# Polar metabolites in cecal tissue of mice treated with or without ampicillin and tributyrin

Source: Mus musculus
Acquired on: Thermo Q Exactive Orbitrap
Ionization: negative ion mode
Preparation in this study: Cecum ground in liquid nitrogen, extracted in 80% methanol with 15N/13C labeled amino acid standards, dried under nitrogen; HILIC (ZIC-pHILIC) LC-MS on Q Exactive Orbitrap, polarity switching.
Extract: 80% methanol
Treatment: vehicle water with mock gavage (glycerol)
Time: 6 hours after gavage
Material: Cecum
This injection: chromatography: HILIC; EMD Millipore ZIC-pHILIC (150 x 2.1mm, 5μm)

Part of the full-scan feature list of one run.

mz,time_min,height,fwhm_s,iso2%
838.598,2.30,4.9e5,17,-
788.581,2.30,4.3e5,16,-
297.243,2.32,2.3e6,19,-
804.576,2.33,1.4e7,23,12
802.561,2.33,1.2e7,21,-
555.273,2.33,2.7e6,14,-
846.587,2.33,1.5e6,32,30
800.545,2.33,1.3e6,18,-
824.546,2.33,1.3e6,18,-
810.565,2.33,6.1e5,16,-
845.575,2.33,6.1e5,23,-
816.577,2.33,4.7e5,34,-
299.259,2.35,1.3e6,18,-
193.090,2.35,5.5e5,9,-
162.983,2.35,4.6e5,11,-
820.571,2.36,3.0e6,34,-
818.556,2.36,3.0e6,27,-
833.609,2.36,7.9e5,25,-
295.228,2.38,7.3e6,14,2
199.170,2.38,1.3e6,12,-
455.353,2.39,8.1e5,16,-
509.289,2.39,6.4e5,14,-
869.556,2.42,4.7e5,12,-
822.577,2.42,4.2e5,27,-
553.282,2.42,4.1e5,28,-
311.223,2.44,5.5e6,12,2
483.273,2.44,8.2e5,14,-
871.534,2.44,7.2e5,14,-
507.273,2.44,4.8e5,14,-
271.228,2.47,6.4e5,14,-
857.519,2.47,1.0e7,16,-
453.301,2.47,8.8e5,16,-
834.528,2.50,9.4e6,20,-
810.530,2.50,6.5e6,22,-
859.533,2.50,5.1e6,18,-
861.550,2.50,5.0e6,18,26
855.504,2.50,1.6e6,18,-
832.511,2.50,4.3e5,18,-
171.139,2.53,2.7e6,13,-
833.519,2.53,6.3e6,16,-
838.561,2.53,2.2e6,20,15
808.513,2.53,6.3e5,20,-
807.503,2.53,6.0e5,18,-
831.504,2.53,5.0e5,18,-
784.514,2.53,4.4e5,20,-
786.530,2.59,3.9e6,20,-
106.041,2.62,6.1e6,21,-
65.014,2.62,4.2e5,21,-
68.014,2.62,4.0e5,11,-
788.546,2.62,9.4e6,23,-
760.515,2.62,7.9e5,22,-
157.123,2.65,3.9e6,9,-
83.025,2.65,2.0e6,23,-
202.054,2.65,4.8e5,7,-
469.296,2.65,5.2e5,27,-
221.082,2.71,4.0e5,9,-
455.317,2.71,3.8e6,14,4
616.472,2.71,4.3e5,16,-
151.040,2.74,8.1e5,9,-
747.567,2.74,4.8e6,18,12
763.561,2.74,1.8e6,18,17
485.291,2.77,5.7e5,14,-
143.108,2.80,5.3e6,7,-
471.348,2.80,5.6e5,11,-
121.030,2.83,1.4e6,9,-
389.270,2.83,6.1e5,9,-
568.362,2.83,3.4e7,9,6
566.347,2.83,9.3e6,9,-
584.357,2.83,8.3e6,9,6
471.312,2.83,4.0e6,9,-
457.333,2.83,3.8e6,9,-
588.331,2.83,2.6e6,9,-
554.347,2.83,1.8e6,9,-
528.310,2.83,1.4e6,9,-
508.341,2.83,1.2e6,9,-
526.294,2.83,1.1e6,9,-
473.328,2.83,1.1e6,11,-
612.331,2.83,9.3e5,9,-
512.269,2.83,8.3e5,7,-
501.322,2.83,8.2e5,11,-
590.348,2.83,8.2e5,7,-
485.328,2.83,7.6e5,16,-
604.326,2.83,7.5e5,9,-
498.290,2.83,7.3e5,7,-
492.346,2.83,6.3e5,11,-
506.325,2.83,5.9e5,9,-
487.344,2.83,5.4e5,9,-
522.357,2.83,4.7e5,9,-
463.284,2.83,4.6e5,9,-
115.077,2.86,1.5e7,7,-
391.286,2.86,3.4e6,7,3
188.039,2.86,3.0e6,7,-
237.125,2.86,2.5e6,9,3
171.103,2.86,1.9e6,7,-
248.080,2.86,1.9e6,7,-
149.061,2.86,1.7e6,7,-
129.092,2.86,1.5e6,7,-
145.087,2.86,1.4e6,7,-
242.176,2.86,1.4e6,7,-
129.056,2.86,1.3e6,7,-
